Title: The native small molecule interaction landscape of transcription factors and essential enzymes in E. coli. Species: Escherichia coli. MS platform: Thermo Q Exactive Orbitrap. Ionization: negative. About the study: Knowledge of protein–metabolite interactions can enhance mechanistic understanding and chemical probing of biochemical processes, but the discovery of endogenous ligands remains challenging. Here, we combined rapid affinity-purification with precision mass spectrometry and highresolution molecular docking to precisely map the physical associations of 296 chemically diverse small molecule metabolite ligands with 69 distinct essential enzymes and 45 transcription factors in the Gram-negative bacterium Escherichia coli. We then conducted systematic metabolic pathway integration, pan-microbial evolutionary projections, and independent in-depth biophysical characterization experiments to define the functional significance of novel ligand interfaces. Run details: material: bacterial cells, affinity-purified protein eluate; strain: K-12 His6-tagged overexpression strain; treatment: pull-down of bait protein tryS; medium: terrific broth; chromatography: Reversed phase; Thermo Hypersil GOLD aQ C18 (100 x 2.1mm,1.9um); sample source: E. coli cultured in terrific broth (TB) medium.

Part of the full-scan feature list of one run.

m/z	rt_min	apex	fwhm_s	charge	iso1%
241.038	6.62	9.0e4	32	-	-
411.347	6.62	6.0e4	6	-	-
170.995	6.62	4.4e4	102	-	-
301.038	6.62	3.7e4	37	-	-
397.186	6.62	3.7e4	6	-	-
269.175	6.62	2.4e4	109	-	-
371.171	6.64	2.0e4	34	-	-
217.180	6.66	4.4e4	7	-	-
311.223	6.66	4.0e4	47	-	-
463.291	6.66	2.8e4	9	-	-
342.798	6.66	2.5e4	26	-	-
325.238	6.68	3.6e4	7	-	-
145.031	6.68	2.5e4	309	-	-
131.016	6.68	2.3e4	334	-	-
146.045	6.68	2.1e4	9	-	-
271.191	6.70	2.3e4	12	-	-
197.154	6.72	5.5e4	10	-	-
187.112	6.72	5.1e4	5	-	-
163.075	6.74	1.1e5	9	-	-
315.254	6.74	5.6e4	10	-	-
191.110	6.74	5.2e4	20	-	-
399.275	6.74	5.2e4	6	-	-
285.207	6.74	3.7e4	36	-	-
227.985	6.74	3.4e4	52	-	-
262.852	6.74	3.0e4	41	-	-
228.983	6.74	2.6e4	21	-	-
415.233	6.74	2.4e4	7	-	-
417.249	6.74	2.3e4	9	-	-
225.025	6.74	2.2e4	9	-	-
171.977	6.74	2.1e4	7	-	-
394.975	6.76	5.1e4	7	-	-
497.166	6.76	3.6e4	7	-	-
116.961	6.76	3.5e4	72	-	-
227.055	6.76	3.0e4	38	-	-
203.110	6.79	2.5e4	9	-	-
247.118	6.79	2.0e4	11	-	-
383.280	6.81	7.0e4	15	-	-
453.395	6.81	5.5e4	5	-	-
173.099	6.81	3.0e4	27	-	-
186.040	6.81	2.7e4	182	-	-
133.067	6.81	2.6e4	12	-	-
341.196	6.81	2.3e4	26	-	-
168.102	6.81	2.2e4	10	-	-
286.976	6.83	5.0e4	6	-	-
205.071	6.83	4.8e4	226	-	-
327.254	6.83	4.7e4	7	-	-
358.993	6.83	2.8e4	12	-	-
162.019	6.83	2.6e4	14	-	-
262.818	6.85	5.2e4	83	-	-
139.002	6.85	3.1e4	338	-	-
194.071	6.87	1.3e5	6	-	-
177.040	6.87	9.6e4	17	-	-
150.008	6.87	5.2e4	11	-	-
301.093	6.87	3.0e4	12	-	-
140.985	6.87	2.9e4	241	-	-
150.956	6.87	2.8e4	16	-	-
161.099	6.89	7.5e4	29	-	-
260.818	6.89	4.1e4	82	-	-
387.311	6.89	3.8e4	6	-	-
235.097	6.89	3.4e4	5	-	-
291.160	6.89	2.7e4	10	-	-
475.246	6.91	1.0e5	6	-	-
555.260	6.91	8.7e4	5	-	-
315.136	6.91	6.7e4	5	-	-
245.154	6.91	4.8e4	6	-	-
380.032	6.91	4.6e4	30	-	-
244.997	6.91	4.4e4	20	-	-
259.819	6.91	3.7e4	75	-	-
371.207	6.91	2.9e4	14	-	-
365.269	6.91	2.8e4	7	-	-
169.069	6.91	2.8e4	31	-	-
297.098	6.91	2.8e4	12	-	-
152.985	6.91	2.2e4	10	-	-
281.143	6.93	1.3e5	12	-	-
169.848	6.93	8.1e4	129	-	-
247.082	6.93	3.8e4	48	-	-
116.894	6.93	3.7e4	127	-	-
261.098	6.93	3.4e4	67	-	-
257.066	6.93	3.4e4	59	-	-
230.945	6.93	3.2e4	27	-	-
229.127	6.93	3.1e4	45	-	-
317.037	6.93	3.0e4	9	-	-
153.018	6.93	2.9e4	261	-	-
165.091	6.93	2.8e4	17	-	-
127.002	6.93	2.7e4	9	-	-
185.111	6.93	2.5e4	9	-	-
314.939	6.95	7.5e4	5	-	-
225.185	6.95	5.7e4	7	-	-
212.165	6.95	4.3e4	10	-	-
316.935	6.97	7.4e4	5	-	-
110.023	6.97	2.9e4	153	-	-
367.285	6.99	5.3e4	20	-	-
441.322	6.99	3.7e4	9	-	-
385.296	6.99	3.7e4	11	-	-
277.180	7.01	5.3e4	11	-	-
283.228	7.01	2.7e4	9	-	-
325.129	7.01	2.5e4	12	-	-
135.080	7.01	2.3e4	10	-	-
163.075	7.03	1.3e5	41	-	-
249.149	7.03	6.5e4	9	-	-
205.126	7.03	5.1e4	25	-	-
113.034	7.03	2.7e4	18	-	-
261.222	7.03	2.7e4	235	-	-
194.988	7.05	3.5e4	68	-	-
295.137	7.05	2.8e4	5	-	-
425.327	7.07	6.7e4	6	-	-
343.158	7.07	4.2e4	5	-	-
295.228	7.07	3.2e4	7	-	-
433.244	7.07	3.1e4	9	-	-
243.196	7.07	3.0e4	12	-	-
284.974	7.07	2.9e4	25	-	-
218.852	7.07	2.9e4	63	-	-
339.290	7.09	1.4e5	6	-	-
151.057	7.09	6.5e4	32	-	-
157.032	7.09	3.5e4	48	-	-
361.186	7.09	2.5e4	19	-	-
217.126	7.09	2.5e4	6	-	-
160.060	7.11	1.3e5	335	-	-
127.896	7.11	9.7e4	92	-	-
214.832	7.11	9.4e4	88	-	-
369.300	7.11	7.6e4	10	-	-
283.137	7.11	6.1e4	6	-	-
239.201	7.11	5.8e4	7	-	-
149.955	7.11	5.5e4	122	-	-
167.850	7.11	5.4e4	107	-	-
202.071	7.11	5.0e4	47	-	-
170.045	7.11	4.6e4	119	-	-
172.060	7.11	4.5e4	154	-	-
210.076	7.11	4.4e4	51	-	-
293.124	7.11	4.1e4	41	-	-
143.914	7.11	3.5e4	86	-	-
196.061	7.11	3.5e4	77	-	-
454.051	7.11	3.4e4	11	-	-
151.987	7.11	3.3e4	15	-	-
180.066	7.11	3.2e4	17	-	-
387.166	7.11	2.9e4	18	-	-
403.197	7.11	2.9e4	45	-	-
171.847	7.11	2.6e4	17	-	-
242.066	7.11	2.6e4	9	-	-
212.834	7.14	9.1e4	91	-	-
371.316	7.14	7.1e4	5	-	-
544.966	7.14	6.9e4	5	-	-
343.230	7.14	5.5e4	38	-	-
134.864	7.14	4.6e4	26	-	-
234.157	7.14	4.2e4	16	-	-
216.830	7.14	4.0e4	71	-	-
132.922	7.14	3.8e4	27	-	-
369.192	7.14	3.3e4	16	-	-
307.140	7.14	3.1e4	35	-	-
269.175	7.14	2.8e4	9	-	-
231.050	7.14	2.7e4	13	-	-
199.115	7.16	5.1e4	11	-	-
298.246	7.16	4.1e4	21	-	-
303.108	7.16	3.4e4	65	-	-
167.033	7.16	3.2e4	12	-	-
315.108	7.16	2.8e4	12	-	-
297.098	7.16	2.8e4	10	-	-
158.081	7.16	2.8e4	12	-	-
162.981	7.18	4.5e4	47	-	-
207.087	7.18	3.7e4	5	-	-
187.115	7.18	3.6e4	29	-	-
255.160	7.18	3.6e4	13	-	-
145.013	7.18	2.9e4	108	-	-
175.115	7.20	6.3e4	23	-	-
158.045	7.20	3.6e4	138	-	-
357.174	7.20	3.5e4	8	-	-
229.965	7.20	2.9e4	11	-	-
309.153	7.22	5.1e4	7	-	-
353.306	7.22	4.2e4	5	-	-
226.006	7.22	4.1e4	46	-	-
227.004	7.22	3.2e4	13	-	-
214.071	7.22	2.8e4	21	-	-
123.080	7.22	2.7e4	12	-	-
549.283	7.24	5.6e4	5	-	-
114.055	7.24	3.9e4	356	-	-
349.130	7.26	1.3e5	5	-	-
445.258	7.26	1.1e5	8	-	-
397.077	7.26	5.2e4	5	-	-
389.181	7.26	4.2e4	26	-	-
193.086	7.26	3.7e4	37	-	-
146.081	7.26	3.4e4	356	-	-
673.419	7.28	1.0e5	7	-	-
466.247	7.28	8.3e4	5	-	-
657.210	7.28	7.4e4	5	-	-
413.217	7.28	4.3e4	46	-	-
439.112	7.30	1.3e5	8	-	-
409.259	7.30	1.2e5	5	-	-
245.030	7.30	8.5e4	29	-	-
316.779	7.30	6.3e4	26	-	-
405.065	7.30	6.0e4	13	-	-
275.169	7.30	6.0e4	5	-	-
219.142	7.30	5.4e4	28	-	-
303.018	7.30	5.3e4	40	-	-
173.099	7.30	5.3e4	5	-	-
317.070	7.30	4.2e4	17	-	-
325.165	7.30	4.1e4	78	-	-
607.325	7.30	3.9e4	6	-	-
256.819	7.30	3.9e4	10	-	-
397.332	7.32	1.3e5	6	-	-
294.830	7.32	1.0e5	46	-	-
214.858	7.32	6.6e4	31	-	-
563.299	7.32	3.8e4	5	-	-
585.016	7.34	1.3e5	5	-	-
453.285	7.34	1.1e5	5	-	-
205.086	7.34	1.0e5	5	-	-
175.075	7.34	8.9e4	5	-	-
277.180	7.34	3.0e4	14	-	-
497.311	7.36	1.4e5	6	-	-
323.169	7.36	9.2e4	6	-	-
467.373	7.36	6.4e4	16	-	-
273.883	7.36	5.6e4	10	-	-
192.910	7.36	4.5e4	13	-	-
695.377	7.36	4.5e4	8	-	-
541.338	7.38	1.4e5	6	-	-
411.093	7.38	9.9e4	5	-	-
243.018	7.38	5.3e4	27	-	-
585.364	7.40	6.5e4	5	-	-
355.176	7.42	5.4e4	45	-	-
315.058	7.42	4.9e4	19	-	-
405.213	7.44	6.2e4	48	-	-
411.347	7.44	6.1e4	5	-	-
229.965	7.44	5.2e4	12	-	-
297.170	7.44	4.7e4	24	-	-
373.045	7.44	4.7e4	43	-	-
385.223	7.44	4.6e4	28	-	-
325.129	7.44	4.3e4	12	-	-
401.218	7.44	4.3e4	14	-	-
232.924	7.44	4.0e4	14	-	-
196.902	7.44	3.8e4	11	-	-
274.137	7.44	3.6e4	10	-	-
297.098	7.44	3.6e4	8	-	-
257.066	7.44	3.5e4	7	-	-
256.846	7.44	3.5e4	8	-	-
454.050	7.44	3.4e4	8	-	-
235.134	7.46	4.9e4	7	-	-
189.131	7.46	4.8e4	18	-	-
197.154	7.46	4.5e4	12	-	-
135.080	7.46	4.4e4	29	-	-
339.145	7.46	4.4e4	62	-	-
385.186	7.46	4.1e4	58	-	-
225.149	7.46	3.9e4	21	-	-
339.181	7.46	3.4e4	37	-	-
111.007	7.46	3.3e4	5	-	-
401.181	7.46	3.3e4	12	-	-
149.096	7.48	5.9e4	11	-	-
167.033	7.48	3.8e4	8	-	-
335.171	7.49	9.0e4	73	-	-
337.184	7.49	7.9e4	11	-	-
223.133	7.49	7.7e4	58	-	-
284.974	7.49	4.1e4	6	-	-
397.186	7.49	3.7e4	24	-	-
281.103	7.49	3.5e4	7	-	-
551.176	7.49	3.0e4	7	-	-
166.993	7.51	3.8e4	55	-	-
170.118	7.51	3.3e4	165	-	-
416.022	7.53	9.8e4	6	-	-
311.974	7.53	9.1e4	16	-	-
270.812	7.53	4.2e4	20	-	-
285.171	7.53	3.9e4	11	-	-
172.060	7.53	3.8e4	25	-	-
158.045	7.53	3.4e4	12	-	-
409.166	7.55	1.4e5	7	-	-
708.454	7.55	1.0e5	6	-	-
468.243	7.55	7.8e4	9	-	-
365.175	7.55	6.9e4	6	-	-
387.184	7.55	6.6e4	5	-	-
465.101	7.55	5.2e4	5	-	-
309.170	7.55	4.0e4	17	-	-
401.327	7.55	3.9e4	7	-	-
731.477	7.57	1.4e5	7	1	63
132.899	7.57	1.2e5	43	-	-
137.891	7.57	1.1e5	35	-	-
369.312	7.57	1.1e5	5	-	-
673.357	7.57	7.7e4	6	-	-
733.453	7.57	6.7e4	6	-	-
297.279	7.57	6.7e4	6	-	-
499.149	7.57	6.1e4	5	-	-
407.229	7.57	4.7e4	37	-	-
181.035	7.57	4.4e4	10	-	-
169.122	7.57	4.0e4	161	-	-
219.102	7.59	1.1e5	6	-	-
375.024	7.59	7.6e4	39	-	-
164.060	7.61	6.4e4	17	-	-
163.039	7.63	3.7e4	12	-	-
423.260	7.65	4.6e4	11	-	-
439.379	7.67	1.4e5	7	-	-
470.261	7.67	1.1e5	23	-	-
439.125	7.67	5.8e4	6	-	-
223.797	7.67	5.4e4	35	-	-
247.173	7.67	4.8e4	24	-	-
243.159	7.67	4.4e4	13	-	-
375.165	7.67	4.1e4	20	-	-
183.138	7.67	4.1e4	96	-	-
313.238	7.69	7.4e4	7	-	-
219.087	7.69	6.8e4	216	-	-
349.186	7.71	5.9e4	67	-	-
341.180	7.71	5.4e4	5	-	-
194.045	7.71	4.5e4	27	-	-
227.055	7.71	3.9e4	11	-	-
332.173	7.73	7.1e4	6	-	-
509.420	7.73	6.2e4	12	-	-
418.252	7.73	5.3e4	16	-	-
301.038	7.73	4.5e4	24	-	-
226.072	7.73	4.2e4	17	-	-
289.093	7.73	3.6e4	8	-	-
200.055	7.75	6.2e4	162	-	-
401.181	7.75	3.5e4	22	-	-
252.058	7.77	9.9e4	6	-	-
253.056	7.77	8.8e4	5	-	-
453.394	7.77	5.4e4	5	-	-
247.082	7.77	5.1e4	51	-	-
283.191	7.77	4.5e4	106	-	-
207.087	7.79	8.9e4	8	-	-
498.255	7.79	5.3e4	17	-	-
471.261	7.79	4.2e4	19	-	-
363.202	7.79	3.8e4	7	-	-
364.270	7.81	1.1e5	13	-	-
417.211	7.81	6.9e4	7	-	-
202.071	7.81	5.3e4	55	-	-
361.186	7.81	4.6e4	24	-	-
385.223	7.81	4.2e4	11	-	-
391.089	7.81	3.7e4	12	-	-
159.101	7.81	3.4e4	7	-	-
353.215	7.83	1.2e5	8	-	-
293.124	7.83	4.8e4	38	-	-
399.238	7.83	4.5e4	31	-	-
170.118	7.83	4.5e4	32	-	-
167.033	7.83	4.0e4	18	-	-
173.117	7.83	3.9e4	35	-	-
245.030	7.85	5.6e4	31	-	-
107.024	7.85	4.6e4	10	-	-
162.055	7.85	4.6e4	315	-	-
136.039	7.85	4.3e4	34	-	-
166.039	7.87	1.4e5	7	-	-
240.058	7.87	1.0e5	7	-	-
167.037	7.87	8.0e4	6	-	-
247.009	7.87	7.8e4	127	-	-
345.246	7.87	7.7e4	48	-	-
224.027	7.87	7.1e4	11	-	-
241.056	7.87	6.5e4	5	-	-
230.945	7.87	6.3e4	49	-	-
173.956	7.87	5.5e4	63	-	-
551.176	7.87	4.8e4	16	-	-
261.189	7.87	4.5e4	27	-	-
255.160	7.87	4.1e4	11	-	-
265.034	7.87	4.0e4	8	-	-
140.985	7.87	3.5e4	8	-	-
163.112	7.97	1.3e5	11	-	-
270.812	7.97	3.7e4	11	-	-
112.039	7.97	3.6e4	13	-	-
493.426	7.99	5.6e4	6	-	-
309.170	7.99	4.6e4	10	-	-
317.037	8.01	7.7e4	28	-	-
244.997	8.03	7.6e4	50	-	-
131.070	8.03	4.8e4	25	-	-
183.138	8.03	3.5e4	11	-	-
481.425	8.05	9.4e4	10	-	-
389.076	8.05	6.6e4	26	-	-
264.160	8.05	6.5e4	8	-	-
224.027	8.05	4.6e4	5	-	-
375.166	8.05	4.0e4	8	-	-
475.178	8.07	4.6e4	37	-	-
339.326	8.07	4.1e4	5	-	-
232.924	8.09	6.5e4	25	-	-
361.186	8.09	4.1e4	5	-	-
495.441	8.11	6.3e4	5	-	-
130.058	8.11	5.3e4	10	-	-
551.467	8.13	6.7e4	6	-	-
407.229	8.13	4.9e4	6	-	-
220.146	8.17	9.1e4	9	-	-
191.107	8.17	7.0e4	32	-	-
327.108	8.17	6.4e4	15	-	-
447.206	8.17	5.3e4	11	-	-
467.249	8.17	4.1e4	5	-	-
228.087	8.19	5.8e4	114	-	-
265.262	8.19	5.3e4	52	-	-
197.117	8.19	4.7e4	76	-	-
165.018	8.21	1.2e5	376	-	-
275.204	8.21	6.8e4	22	-	-
373.045	8.23	1.4e5	7	-	-
136.990	8.23	6.2e4	25	-	-
210.076	8.23	5.2e4	63	-	-
209.081	8.23	4.4e4	14	-	-
341.251	8.25	8.6e4	36	-	-
525.218	8.25	5.1e4	15	-	-
174.076	8.25	5.0e4	9	-	-
144.054	8.25	5.0e4	7	-	-
281.103	8.25	4.9e4	12	-	-
237.113	8.27	5.6e4	31	-	-
325.293	8.27	4.9e4	11	-	-
125.899	8.29	7.6e4	16	-	-
359.207	8.29	7.1e4	39	-	-
244.118	8.29	5.6e4	81	-	-
211.060	8.29	5.2e4	33	-	-
450.223	8.31	6.3e4	24	-	-
341.288	8.31	6.2e4	15	-	-
387.166	8.31	5.8e4	45	-	-
541.250	8.31	5.7e4	9	-	-
220.178	8.31	5.5e4	426	-	-
189.076	8.31	5.4e4	105	-	-
